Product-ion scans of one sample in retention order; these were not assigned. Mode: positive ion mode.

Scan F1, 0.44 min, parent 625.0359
large (above 20% of base peak): 622.029. medium (5-20%): 623.032 / 540.007. small (below 5%): 558.016 / 477.989 / 475.994 / 455.988 / 393.972.

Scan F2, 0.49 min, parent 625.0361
large (above 20% of base peak): 622.029. medium (5-20%): 623.032 / 540.006 / 477.989. small (below 5%): 558.017 / 475.994 / 455.988 / 413.977 / 393.971.

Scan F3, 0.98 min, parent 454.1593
large (above 20% of base peak): 132.103 / 127.050 / 86.097 / 81.035. medium (5-20%): 322.077 / 276.073 / 272.102 / 258.059 / 225.088 / 222.048 / 212.057 / 194.044 / 173.130 / 137.044 / 112.049 / 98.982 / 82.040. small (below 5%): 133.105.

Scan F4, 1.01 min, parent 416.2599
large (above 20% of base peak): 321.186 / 305.173 / 304.179 / 303.177 / 285.165. medium (5-20%): 287.162 / 286.168 / 275.180 / 273.169 / 267.155 / 241.138 / 208.099 / 173.129 / 172.081 / 152.057 / 132.105 / 129.104 / 110.072.

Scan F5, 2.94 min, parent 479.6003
large (above 20% of base peak): 136.062. medium (5-20%): 216.087 / 173.130 / 152.057 / 126.056 / 112.052 / 81.035. small (below 5%): 247.073 / 246.108 / 230.075 / 217.090 / 215.139 / 213.124 / 207.095 / 159.078 / 137.064 / 102.054 / 86.098.

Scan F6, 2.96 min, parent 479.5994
large (above 20% of base peak): 152.056 / 136.062. medium (5-20%): 217.086 / 216.089 / 189.087 / 173.128 / 137.064 / 112.052. small (below 5%): 247.071 / 203.105 / 173.092 / 153.051 / 137.044 / 135.031 / 126.071 / 120.079 / 86.098 / 81.034.

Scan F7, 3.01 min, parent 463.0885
large (above 20% of base peak): 136.063 / 112.051. medium (5-20%): 216.089 / 161.059 / 152.057 / 137.066 / 113.053 / 102.056 / 95.025 / 86.099 / 81.035. small (below 5%): 230.117 / 215.140 / 201.122 / 147.077 / 129.067 / 120.082 / 110.072.

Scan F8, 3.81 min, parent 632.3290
large (above 20% of base peak): 412.180 / 410.238 / 400.255 / 343.160 / 315.165 / 297.155 / 258.146 / 241.191 / 230.077 / 229.119 / 228.134 / 215.139 / 201.123 / 200.140 / 173.128 / 171.113 / 143.118 / 86.098.

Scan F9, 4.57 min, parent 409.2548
large (above 20% of base peak): 409.257. medium (5-20%): 407.238 / 211.144 / 183.150 / 159.111 / 129.103 / 120.081 / 86.098. small (below 5%): 391.200 / 321.200 / 310.209 / 225.111 / 215.137 / 201.125 / 188.070 / 173.130 / 157.135 / 136.075.

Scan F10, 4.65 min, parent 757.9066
large (above 20% of base peak): 488.164 / 233.149 / 230.078 / 187.145. medium (5-20%): 433.154 / 359.120 / 315.166 / 243.141 / 234.153 / 228.132 / 215.138 / 202.081 / 201.125 / 187.108 / 132.102 / 129.104 / 120.082 / 86.098.

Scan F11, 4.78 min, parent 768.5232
large (above 20% of base peak): 430.273 / 429.271 / 298.176 / 280.166 / 227.175. medium (5-20%): 768.524 / 637.430 / 543.355 / 542.356 / 524.345 / 411.261 / 340.259 / 245.187 / 201.124 / 199.181 / 185.092 / 167.081 / 86.098.

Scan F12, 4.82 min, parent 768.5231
large (above 20% of base peak): 430.274 / 429.271 / 298.176 / 227.176 / 185.092. medium (5-20%): 768.522 / 637.430 / 619.414 / 542.353 / 411.259 / 340.258 / 280.167 / 245.187 / 201.122 / 199.181 / 167.081 / 157.096 / 86.097.

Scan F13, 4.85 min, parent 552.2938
large (above 20% of base peak): 552.293 / 184.074 / 104.108. medium (5-20%): 534.282 / 86.098. small (below 5%): 535.283 / 335.063 / 333.058 / 277.179 / 258.110 / 207.116 / 185.076 / 129.104 / 125.000 / 120.081.

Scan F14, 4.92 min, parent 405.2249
large (above 20% of base peak): 405.224. medium (5-20%): 403.210 / 388.217 / 387.215 / 359.220 / 343.222 / 188.069 / 142.939 / 133.102 / 129.103 / 86.096.

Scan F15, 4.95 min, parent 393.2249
large (above 20% of base peak): 393.224 / 391.244 / 391.209. medium (5-20%): 373.198 / 185.129 / 171.023 / 153.013 / 131.087 / 129.102 / 129.069 / 120.080 / 110.069.

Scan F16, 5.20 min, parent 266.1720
large (above 20% of base peak): 151.076. medium (5-20%): 152.078 / 137.060 / 123.080 / 95.086. small (below 5%): 266.171 / 209.120 / 203.107 / 189.089 / 153.080 / 131.088 / 110.071 / 93.071.

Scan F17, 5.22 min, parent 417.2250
large (above 20% of base peak): 417.224 / 402.264. medium (5-20%): 415.208 / 291.124 / 131.087 / 120.081. small (below 5%): 403.268 / 399.212 / 263.133 / 176.108 / 166.079 / 159.118 / 147.116 / 145.100 / 129.069.

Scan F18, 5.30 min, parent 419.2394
large (above 20% of base peak): 419.238 / 417.225. medium (5-20%): 402.269 / 401.230 / 357.240 / 347.193 / 293.138. small (below 5%): 399.215 / 145.102 / 142.938 / 107.087.

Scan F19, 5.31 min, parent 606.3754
large (above 20% of base peak): 588.365 / 184.074 / 104.108. medium (5-20%): 606.379 / 589.369 / 305.152 / 301.154 / 287.140 / 185.078 / 180.103 / 129.101 / 86.098 / 84.083. small (below 5%): 604.385 / 571.357 / 331.262 / 159.093 / 105.112.

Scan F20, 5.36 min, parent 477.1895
large (above 20% of base peak): 477.189 / 142.939. medium (5-20%): 357.239 / 303.231 / 144.937. small (below 5%): 358.247 / 275.237 / 160.948.

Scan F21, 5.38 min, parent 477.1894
large (above 20% of base peak): 477.188 / 142.938. medium (5-20%): 357.239. small (below 5%): 475.173 / 358.247 / 303.231 / 160.948 / 144.935.

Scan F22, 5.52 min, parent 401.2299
large (above 20% of base peak): 401.229. medium (5-20%): 383.218. small (below 5%): 399.218 / 385.235 / 185.130 / 159.116 / 147.117 / 121.100 / 120.081 / 105.068 / 93.072 / 91.053.

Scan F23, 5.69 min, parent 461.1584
large (above 20% of base peak): 142.939. medium (5-20%): 461.158 / 382.204 / 381.203 / 341.210 / 144.935.

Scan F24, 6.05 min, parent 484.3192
large (above 20% of base peak): 184.074 / 125.001 / 104.108. medium (5-20%): 484.318 / 435.251 / 185.077 / 86.098. small (below 5%): 436.248 / 205.050 / 185.131 / 175.115 / 166.064 / 133.100 / 120.083 / 119.088 / 115.088 / 105.112 / 98.986.

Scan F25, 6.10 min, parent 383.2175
large (above 20% of base peak): 383.215 / 365.207. medium (5-20%): 381.201 / 366.210 / 162.019 / 84.083.

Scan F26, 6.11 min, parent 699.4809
large (above 20% of base peak): 362.239 / 361.235. medium (5-20%): 359.220. small (below 5%): 363.241 / 360.222.

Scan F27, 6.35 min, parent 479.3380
large (above 20% of base peak): 184.074 / 104.108. medium (5-20%): 437.263 / 417.239 / 283.225 / 221.080 / 191.106 / 185.076 / 181.050 / 177.089 / 175.075 / 166.063 / 163.040 / 135.044 / 125.000 / 123.118 / 95.088 / 86.098.

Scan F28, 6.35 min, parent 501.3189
large (above 20% of base peak): 501.320 / 443.255 / 184.072 / 104.109. medium (5-20%): 499.386 / 498.375 / 445.228 / 444.253 / 203.033 / 198.975 / 124.999. small (below 5%): 499.272 / 498.211 / 322.281 / 216.983 / 146.981.

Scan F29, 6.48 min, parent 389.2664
large (above 20% of base peak): 389.265. medium (5-20%): 371.253. small (below 5%): 387.249 / 372.260.

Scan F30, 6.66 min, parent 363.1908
large (above 20% of base peak): 363.189. medium (5-20%): 345.181 / 253.080 / 224.082 / 172.049 / 143.084 / 117.071 / 105.071. small (below 5%): 347.253 / 131.087 / 119.086.

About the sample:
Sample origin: Kyphosus hawaiiensis
Acquired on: maXis
Preparation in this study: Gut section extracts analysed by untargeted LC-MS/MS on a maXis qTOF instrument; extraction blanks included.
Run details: treatment: wild diet; setting: wild-caught; material: gut (foregut or midgut)
Study: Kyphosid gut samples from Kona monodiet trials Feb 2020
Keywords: fish, seaweed, digestion, metabolomics
